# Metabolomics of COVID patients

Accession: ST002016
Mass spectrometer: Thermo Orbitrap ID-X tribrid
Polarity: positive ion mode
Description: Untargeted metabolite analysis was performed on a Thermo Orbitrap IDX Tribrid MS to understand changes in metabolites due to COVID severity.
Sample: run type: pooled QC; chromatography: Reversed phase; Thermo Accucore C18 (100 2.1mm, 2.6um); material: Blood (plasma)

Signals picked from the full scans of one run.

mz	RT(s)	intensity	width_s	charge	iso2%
350.811	53	2.8e5	6	-	-
408.770	53	2.6e5	6	-	-
264.853	53	2.4e5	6	-	-
334.837	53	1.9e5	6	-	-
420.796	53	1.9e5	6	-	-
210.888	53	1.5e5	6	-	-
410.767	53	1.5e5	5	-	-
224.865	53	1.2e6	6	-	-
418.799	53	5.8e5	6	-	-
400.827	53	4.6e5	7	-	-
180.904	53	3.7e5	10	-	-
344.866	53	3.5e5	7	-	-
290.855	53	2.9e5	6	-	-
432.775	53	2.8e5	6	-	-
348.814	53	2.4e5	6	-	-
266.850	53	2.4e5	7	-	-
226.862	53	2.1e5	6	-	-
280.827	53	2.1e5	6	-	-
406.773	53	1.9e5	5	-	-
392.796	53	1.8e5	6	-	-
282.824	53	1.8e5	7	-	-
424.744	53	1.6e5	6	-	-
252.866	53	1.6e5	6	-	-
332.840	53	1.5e5	7	-	-
238.842	54	9.7e5	6	-	-
240.839	54	6.3e5	6	-	-
358.843	54	5.6e5	7	-	-
169.095	54	4.5e5	9	-	-
360.840	54	4.4e5	7	-	-
254.816	54	3.9e5	6	-	-
434.772	54	3.1e5	6	-	-
236.892	54	2.5e5	7	-	-
496.815	54	2.3e5	6	-	-
100.917	54	2.2e5	6	-	-
366.785	54	1.7e5	5	-	-
242.837	54	1.5e5	5	-	-
134.019	55	1.6e6	5	-	-
114.894	55	8.2e5	6	-	-
106.951	55	6.8e5	3	-	-
428.827	55	5.9e5	6	-	-
